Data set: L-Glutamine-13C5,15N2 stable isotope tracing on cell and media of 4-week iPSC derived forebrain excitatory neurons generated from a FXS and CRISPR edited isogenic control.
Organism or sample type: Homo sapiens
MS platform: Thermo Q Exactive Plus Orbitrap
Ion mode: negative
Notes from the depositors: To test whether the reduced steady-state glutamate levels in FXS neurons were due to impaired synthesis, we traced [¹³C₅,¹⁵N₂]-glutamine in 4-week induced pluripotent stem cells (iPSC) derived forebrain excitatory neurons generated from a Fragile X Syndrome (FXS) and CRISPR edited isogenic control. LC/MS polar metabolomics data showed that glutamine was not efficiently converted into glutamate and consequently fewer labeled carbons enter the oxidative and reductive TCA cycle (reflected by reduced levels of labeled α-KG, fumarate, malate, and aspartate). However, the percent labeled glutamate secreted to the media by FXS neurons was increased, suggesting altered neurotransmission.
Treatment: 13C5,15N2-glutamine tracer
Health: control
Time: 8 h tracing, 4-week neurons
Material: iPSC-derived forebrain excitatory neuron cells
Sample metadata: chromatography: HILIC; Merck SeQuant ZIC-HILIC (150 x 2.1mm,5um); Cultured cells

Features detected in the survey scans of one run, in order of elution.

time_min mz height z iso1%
14.58 90.026 6.1e4 - -
14.58 164.065 6.0e4 - -
14.58 112.003 5.8e4 - -
14.58 76.987 5.7e4 - -
14.58 238.949 5.6e4 - -
14.65 122.043 7.1e4 - -
14.67 151.039 6.8e4 - -
14.70 180.957 2.6e5 - -
14.70 194.939 7.3e4 - -
14.70 196.935 6.5e4 - -
14.70 159.102 6.0e4 - -
14.72 174.041 1.0e5 - -
14.72 144.019 9.1e4 - -
14.72 80.010 8.7e4 - -
14.72 215.068 8.1e4 - -
14.72 271.095 7.9e4 - -
14.72 188.046 7.6e4 - -
14.72 218.104 7.4e4 - -
14.72 242.873 7.3e4 - -
14.72 181.051 7.0e4 - -
14.72 188.082 6.5e4 - -
14.72 273.111 6.1e4 - -
14.72 119.043 5.9e4 - -
14.72 257.080 5.8e4 - -
14.72 149.082 5.8e4 - -
14.75 143.035 1.2e5 - -
14.75 146.046 7.9e4 - -
14.75 187.073 7.5e4 - -
14.75 109.003 6.8e4 - -
14.75 119.035 6.5e4 - -
14.75 76.987 6.0e4 - -
14.75 164.057 5.6e4 - -
14.79 145.086 6.6e4 - -
14.79 127.075 6.5e4 - -
14.94 185.027 5.7e4 - -
14.99 119.035 7.9e4 - -
14.99 121.059 6.1e4 - -
14.99 135.038 6.1e4 - -
14.99 132.030 5.8e4 - -
15.01 126.904 6.6e4 - -
15.06 156.066 7.8e4 - -
15.06 111.008 7.0e4 - -
15.08 112.003 9.2e4 - -
15.08 129.030 8.7e4 - -
15.08 140.034 7.3e4 - -
15.08 120.971 6.1e4 - -
15.08 143.045 6.0e4 - -
15.11 117.020 2.5e5 - -
15.11 76.987 2.3e5 - -
15.11 115.014 1.8e5 - -
15.11 119.035 9.6e4 - -
15.11 172.969 7.7e4 - -
15.11 124.014 7.4e4 - -
15.11 152.082 7.0e4 - -
15.11 109.076 6.9e4 - -
15.11 222.915 6.5e4 - -
15.11 165.018 6.0e4 - -
15.13 131.070 8.1e4 - -
15.13 82.945 6.6e4 - -
15.13 149.071 5.9e4 - -
15.13 107.060 5.7e4 - -
15.13 204.913 5.7e4 - -
15.16 155.946 5.9e4 - -
15.20 238.870 1.1e5 - -
15.25 132.983 6.3e4 - -
15.28 222.915 6.7e4 - -
15.28 82.945 5.8e4 - -
15.30 117.020 3.8e5 - -
15.30 143.035 2.0e5 - -
15.30 220.084 1.6e5 - -
15.30 121.003 1.1e5 - -
15.30 129.029 9.9e4 - -
15.30 186.067 9.8e4 - -
15.30 112.003 9.8e4 - -
15.30 140.034 9.7e4 - -
15.30 216.052 8.9e4 - -
15.30 165.030 8.9e4 - -
15.30 209.068 8.1e4 - -
15.30 151.070 8.1e4 - -
15.30 166.025 8.0e4 - -
15.30 111.008 7.6e4 - -
15.30 192.088 7.2e4 - -
15.30 148.014 7.1e4 - -
15.30 206.057 7.1e4 - -
15.30 195.051 6.9e4 - -
15.30 103.029 6.7e4 - -
15.30 93.027 6.5e4 - -
15.30 278.116 5.9e4 - -
15.30 93.019 5.8e4 - -
15.30 170.071 5.7e4 - -
15.32 154.025 6.4e4 - -
15.32 204.077 6.3e4 - -
15.35 121.059 5.9e4 - -
15.37 128.071 8.2e4 - -
15.37 136.039 8.2e4 - -
15.37 236.870 7.3e4 - -
15.37 152.071 6.3e4 - -
15.40 158.126 7.6e4 - -
15.40 122.043 6.8e4 - -
15.42 141.020 1.4e5 - -
